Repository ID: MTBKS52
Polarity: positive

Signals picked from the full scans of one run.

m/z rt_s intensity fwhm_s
114.973 210 1.4e1 7
186.958 212 2.5e1 6
115.965 212 1.2e1 9
117.093 214 4.1e1 3
127.077 214 3.5e1 2
437.186 214 1.6e1 4
130.969 215 4.9e1 3
377.189 216 2.1e1 3
436.176 216 6.0e1 10
608.107 217 7.6e1 2
607.597 217 5.5e1 3
634.059 217 4.3e1 3
1741.409 217 2.0e1 3
585.697 217 1.5e1 3
579.125 217 6.7e1 5
564.139 217 3.2e1 3
318.027 217 2.1e1 5
130.966 219 5.3e1 17
128.951 219 4.0e1 5
177.054 220 7.5e1 5
186.961 220 2.6e1 7
449.111 221 4.9e1 5
111.020 222 2.9e1 24
263.145 222 1.9e1 3
147.047 223 1.7e1 4
114.970 223 1.6e1 11
112.959 223 1.3e1 2
169.980 223 1.2e1 7
743.189 224 3.8e1 3
186.957 224 2.6e1 4
667.845 225 1.8e1 5
245.188 226 1.8e1 3
265.150 227 5.0e1 3
141.961 227 3.7e1 30
452.176 227 3.3e1 4
744.209 227 1.5e1 4
614.151 228 3.8e1 4
112.959 228 1.4e1 3
675.082 228 2.0e1 5
925.146 228 1.7e1 5
1162.279 229 7.3e1 3
607.605 229 4.6e1 6
318.035 229 2.7e1 3
607.119 229 1.5e1 3
680.063 229 5.2e1 4
186.962 229 3.2e1 7
727.206 230 7.8e1 2
111.016 230 2.4e1 4
112.013 230 1.5e1 5
207.067 231 1.6e1 5
406.164 231 6.3e1 11
473.257 231 1.9e1 3
1215.197 232 6.2e1 3
597.145 232 4.6e1 4
608.602 232 4.0e1 5
339.551 232 1.8e1 3
724.059 232 1.6e1 5
680.076 232 3.0e1 2
338.549 232 2.8e1 6
600.606 232 2.1e1 4
422.163 233 6.7e1 4
599.597 233 2.6e1 3
141.956 235 2.3e1 5
1274.229 235 7.1e1 4
757.184 235 2.9e1 2
1228.205 235 1.8e1 3
443.135 235 1.6e1 4
1277.218 236 3.4e1 4
625.149 236 3.2e1 3
635.127 236 2.0e1 5
447.092 237 3.5e1 3
634.145 237 2.8e1 4
334.038 237 1.5e1 3
516.149 237 2.5e1 5
113.964 238 5.0e1 10
640.779 238 1.4e1 3
757.213 239 6.4e1 3
115.968 239 1.3e1 3
341.136 239 2.1e1 3
291.177 240 5.1e1 4
325.151 240 1.5e1 4
128.954 240 4.0e1 4
355.061 241 2.0e1 3
130.968 242 4.7e1 12
111.020 242 2.6e1 9
173.129 242 2.0e1 3
424.130 242 1.3e1 3
652.809 243 6.1e1 3
357.113 243 4.2e1 3
155.075 243 1.7e1 4
587.138 244 7.7e1 3
618.066 244 3.7e1 2
128.950 244 3.5e1 6
958.163 244 2.0e1 4
956.131 245 4.3e1 3
733.050 245 3.7e1 3
1295.195 245 3.2e1 2
293.066 246 5.6e1 3
481.981 246 4.3e1 2
361.053 246 4.6e1 3
471.082 248 2.1e1 4
151.040 248 6.8e1 4
169.048 249 1.7e1 2
774.190 249 3.5e1 3
568.803 250 2.8e1 3
569.408 250 1.6e1 4
1182.215 250 6.8e1 3
619.074 250 6.4e1 5
592.097 250 5.2e1 4
1184.196 250 4.3e1 3
660.069 250 1.6e1 4
1693.454 251 4.8e1 3
592.615 251 2.9e1 4
303.134 251 2.5e1 4
583.110 251 1.6e1 4
181.050 253 6.5e1 3
128.954 255 5.2e1 11
112.955 256 1.4e1 8
1245.246 258 5.0e1 3
533.163 258 1.9e1 5
946.671 259 1.3e1 3
279.172 260 2.2e1 3
340.080 260 1.4e1 6
338.075 261 2.4e1 3
145.927 261 1.5e1 5
141.960 261 3.6e1 15
186.960 262 2.2e1 5
114.969 262 1.4e1 9
186.956 262 2.9e1 5
111.019 263 2.9e1 19
536.223 263 2.2e1 3
111.983 263 1.4e1 9
779.174 263 6.7e1 3
593.148 263 2.5e1 3
799.145 263 1.4e1 4
105.033 264 3.9e1 3
542.204 264 1.9e1 3
147.050 264 1.6e1 3
337.065 264 3.3e1 3
1543.391 264 3.0e1 3
143.109 265 2.3e1 3
202.094 265 1.4e1 6
801.177 265 5.7e1 5
802.193 265 3.2e1 4
177.056 265 1.5e1 4
772.234 265 1.4e1 4
819.197 266 7.7e1 4
841.125 266 3.8e1 5
790.909 266 2.8e1 3
559.053 266 2.7e1 4
421.071 266 1.3e1 2
112.956 268 1.5e1 8
197.118 268 1.8e1 2
579.162 269 6.1e1 3
737.079 269 2.2e1 6
737.405 270 2.0e1 4
169.983 270 1.3e1 4
483.241 270 6.8e1 4
113.965 271 6.0e1 49
514.913 271 2.5e1 4
802.214 271 2.0e1 4
653.139 272 5.5e1 3
715.140 272 4.4e1 3
682.138 272 3.6e1 3
611.160 272 2.5e1 10
627.177 272 2.8e1 3
111.986 272 1.7e1 9
147.044 274 1.8e1 3
158.003 274 1.7e1 6
145.930 275 1.5e1 12
141.960 276 3.4e1 4
186.959 277 3.5e1 14
163.134 278 4.2e1 4
112.016 278 2.0e1 23
607.167 278 1.6e1 7
370.242 279 3.1e1 4
111.980 279 1.8e1 4
543.175 279 6.6e1 5
559.156 279 2.6e1 5
520.189 280 7.3e1 4
137.059 280 2.8e1 3
115.962 280 1.4e1 4
158.005 281 1.3e1 4
318.179 282 1.3e1 4
557.156 283 2.9e1 5
589.197 283 1.6e1 3
141.960 284 4.8e1 17
316.038 284 2.0e1 5
111.986 285 1.9e1 5
655.191 286 5.4e1 5
110.017 286 1.5e1 12
158.002 286 1.5e1 9
114.974 287 1.8e1 6
802.240 287 3.3e1 3
145.933 288 1.6e1 4
113.966 289 4.7e1 6
577.161 289 4.2e1 4
577.153 290 5.5e1 6
758.684 290 1.6e1 2
855.133 291 7.7e1 4
417.171 291 1.2e1 3
177.055 291 6.2e1 6
147.043 291 3.7e1 4
678.087 291 3.3e1 3
428.071 291 3.2e1 3
857.143 291 2.4e1 3
854.139 292 6.1e1 5
1625.363 292 2.8e1 3
764.184 292 2.5e1 4
795.134 292 4.7e1 4
1595.342 292 4.4e1 4
1571.427 292 3.7e1 3
1594.319 292 3.5e1 3
782.653 292 2.4e1 5
799.180 292 2.2e1 5
743.466 292 2.2e1 4
1541.414 293 3.4e1 3
110.020 293 1.8e1 5
775.220 293 6.4e1 5
413.069 293 3.3e1 5
649.080 293 2.8e1 4
1563.400 293 1.6e1 3
414.065 294 2.8e1 4
824.624 294 1.6e1 4
113.962 295 4.6e1 7
100.507 295 1.4e1 7
301.077 296 6.0e1 3
509.123 296 5.7e1 4
851.271 296 3.2e1 4
247.139 296 1.2e1 2
577.149 296 6.5e1 6
321.059 296 3.0e1 3
207.069 297 6.2e1 4
169.976 297 1.3e1 4
207.065 297 6.4e1 5
717.207 298 2.8e1 4
581.144 298 2.3e1 4
115.966 298 2.0e1 16
141.963 299 4.4e1 6
595.168 300 6.1e1 6
624.271 300 2.6e1 15
117.933 300 1.4e1 2
515.183 301 4.1e1 3
594.270 301 3.4e1 15
511.238 302 1.6e1 3
112.013 302 1.5e1 6
209.152 302 4.9e1 3
595.159 302 4.8e1 6
569.310 303 3.5e1 4
701.175 303 2.2e1 4
655.179 303 7.1e1 4
111.983 303 1.7e1 10
341.138 304 1.4e1 3
128.952 305 5.7e1 40
112.959 305 1.4e1 16
689.201 305 1.4e1 2
110.017 306 1.6e1 12
141.958 306 4.0e1 14
599.132 306 1.5e1 5
351.074 307 2.1e1 4
154.983 308 2.1e1 5
624.274 308 1.5e1 3
128.954 308 5.4e1 10
158.002 308 1.3e1 7
788.214 309 3.1e1 4
130.968 311 6.4e1 68
640.195 311 4.1e1 3
774.209 311 1.8e1 3
800.204 311 1.3e1 2
141.961 312 3.8e1 5
112.017 312 2.6e1 7
503.192 313 2.7e1 3
115.961 313 1.6e1 5
145.934 314 1.8e1 6
509.137 314 1.4e1 5
550.234 314 1.8e1 5
115.966 314 1.2e1 8
105.034 315 2.8e1 3
123.044 315 1.7e1 3
351.071 315 2.3e1 2
860.203 316 7.7e1 3
592.050 318 6.7e1 6
493.638 318 2.1e1 3
1007.230 318 4.8e1 4
771.226 318 3.5e1 4
1531.315 319 4.1e1 3
522.247 319 3.0e1 5
758.192 319 2.6e1 4
546.051 319 2.0e1 3
1043.161 319 1.4e1 4
741.187 319 1.3e1 6
525.122 319 4.2e1 4
999.249 319 2.4e1 4
1017.230 319 1.5e1 4
772.227 320 2.4e1 4
829.173 320 4.1e1 5
469.044 320 2.0e1 4
515.131 321 2.9e1 5
508.122 321 2.8e1 5
845.233 321 1.7e1 5
112.018 321 1.9e1 7
100.511 321 1.5e1 7
115.963 322 1.7e1 7
195.139 322 4.4e1 2
112.959 322 1.5e1 6
111.981 323 1.8e1 8
169.983 323 1.7e1 5
110.016 323 1.9e1 14
154.993 323 1.6e1 5
145.931 324 1.7e1 9
835.260 324 3.8e1 4
186.956 326 3.5e1 4
115.967 328 2.3e1 8
659.201 328 5.6e1 3
171.994 328 1.7e1 8
114.967 328 1.4e1 10
509.145 329 2.3e1 4
128.953 330 6.1e1 23
833.228 330 5.1e1 4
744.215 330 4.9e1 5
331.083 331 6.2e1 4
745.206 331 6.9e1 4
760.208 332 5.7e1 4
128.951 332 5.4e1 8
711.197 332 3.8e1 3
746.192 332 2.9e1 3
736.230 332 2.5e1 4
761.201 333 2.8e1 3
801.216 334 6.8e1 2
835.254 334 3.2e1 4
111.985 334 2.4e1 29
592.206 334 2.4e1 4
149.949 335 1.5e1 4
186.956 338 5.5e1 10
145.934 338 1.4e1 7
112.016 338 2.8e1 23
115.965 338 2.1e1 8
158.002 338 1.3e1 6
154.989 339 2.1e1 6
599.303 339 5.1e1 3
803.238 340 4.9e1 3
569.171 342 1.6e1 4
712.187 342 1.8e1 3
100.508 342 1.7e1 12
115.964 342 1.7e1 4
773.253 343 3.8e1 4
711.198 343 3.4e1 4
771.214 345 5.6e1 2
186.959 345 4.2e1 13
145.926 345 1.2e1 3
112.957 346 1.7e1 5
169.977 349 1.5e1 3
139.986 350 1.3e1 4
141.960 351 4.6e1 9
468.236 351 2.6e1 4
113.965 353 7.0e1 88
171.145 354 1.7e1 3
100.506 354 1.4e1 6
121.034 355 3.1e1 5
110.018 355 2.1e1 32
115.966 356 2.1e1 17
100.508 356 1.8e1 10
527.158 356 2.7e1 3
1123.171 357 1.9e1 3
1279.303 358 2.4e1 3
186.957 359 4.2e1 11
112.960 359 1.9e1 6
111.519 361 1.2e1 6
111.982 361 2.8e1 9
141.962 362 4.9e1 8
154.994 364 1.5e1 7
659.193 364 6.0e1 4
145.932 364 1.3e1 5
671.196 366 2.4e1 4
672.187 366 1.3e1 4
154.989 366 1.8e1 6
157.997 367 2.2e1 3
171.989 367 1.2e1 8
141.958 367 4.8e1 12
629.125 367 3.8e1 3
171.996 368 1.9e1 8
110.021 368 1.8e1 7
111.987 368 2.0e1 6
112.959 368 1.9e1 13
112.014 370 2.8e1 4
113.962 371 5.9e1 6
115.967 372 2.4e1 11
557.161 374 7.7e1 4
241.890 374 1.5e1 4
114.971 374 1.8e1 10
100.510 375 1.8e1 9
141.962 375 4.9e1 6
186.958 376 5.7e1 19
149.954 376 1.5e1 7
689.201 376 6.1e1 3
169.977 377 2.2e1 11
179.141 378 5.1e1 4
117.937 378 2.0e1 4
301.257 378 3.2e1 3
399.195 379 5.9e1 5
